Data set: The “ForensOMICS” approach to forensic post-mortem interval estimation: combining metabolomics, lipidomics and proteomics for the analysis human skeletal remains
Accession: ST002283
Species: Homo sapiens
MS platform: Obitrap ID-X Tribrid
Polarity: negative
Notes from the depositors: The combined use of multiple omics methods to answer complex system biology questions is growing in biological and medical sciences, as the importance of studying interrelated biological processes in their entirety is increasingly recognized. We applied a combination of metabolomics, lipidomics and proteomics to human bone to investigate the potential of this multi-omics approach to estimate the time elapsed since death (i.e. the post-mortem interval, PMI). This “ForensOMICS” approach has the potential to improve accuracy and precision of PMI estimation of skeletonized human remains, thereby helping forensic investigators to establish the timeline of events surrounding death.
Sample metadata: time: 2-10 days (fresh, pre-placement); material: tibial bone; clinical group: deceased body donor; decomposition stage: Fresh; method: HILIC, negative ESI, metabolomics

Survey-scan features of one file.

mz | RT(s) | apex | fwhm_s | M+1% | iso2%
612.261 | 98 | 8.0e4 | 3 | - | -
416.282 | 98 | 7.7e4 | 5 | - | -
388.160 | 98 | 7.4e4 | 4 | - | -
637.293 | 98 | 7.0e4 | 5 | - | -
482.185 | 98 | 7.0e4 | 4 | - | -
766.372 | 98 | 6.9e4 | 5 | - | -
549.166 | 98 | 6.6e4 | 3 | - | -
420.989 | 98 | 6.4e4 | 5 | - | -
621.297 | 98 | 6.3e4 | 6 | - | -
539.206 | 98 | 6.3e4 | 3 | - | -
604.222 | 98 | 6.0e4 | 2 | - | -
493.337 | 98 | 5.5e4 | 3 | - | -
722.346 | 98 | 5.3e4 | 5 | - | -
406.146 | 98 | 4.9e4 | 5 | - | -
606.322 | 98 | 4.5e4 | 4 | - | -
582.250 | 98 | 4.5e4 | 4 | - | -
505.217 | 98 | 4.4e4 | 2 | - | -
465.208 | 99 | 9.9e4 | 5 | - | -
475.205 | 99 | 9.7e4 | 3 | - | -
503.201 | 99 | 9.6e4 | 6 | - | -
568.272 | 99 | 8.9e4 | 5 | - | -
608.257 | 99 | 8.5e4 | 7 | - | -
554.202 | 99 | 8.4e4 | 4 | - | -
533.212 | 99 | 8.1e4 | 2 | - | -
555.239 | 99 | 7.2e4 | 4 | - | -
572.266 | 99 | 6.3e4 | 5 | - | -
530.220 | 99 | 6.1e4 | 6 | - | -
481.204 | 99 | 6.0e4 | 6 | - | -
420.163 | 99 | 5.2e4 | 4 | - | -
524.246 | 99 | 4.9e4 | 4 | - | -
942.440 | 99 | 4.9e4 | 5 | - | -
640.329 | 99 | 4.2e4 | 15 | - | -
631.264 | 99 | 4.0e4 | 4 | - | -
547.250 | 99 | 1.2e5 | 5 | - | -
485.235 | 99 | 1.1e5 | 7 | - | -
493.240 | 99 | 1.1e5 | 5 | - | -
443.225 | 99 | 1.1e5 | 2 | - | -
490.228 | 99 | 1.1e5 | 7 | - | -
538.263 | 99 | 9.7e4 | 6 | - | -
667.306 | 99 | 9.4e4 | 5 | - | -
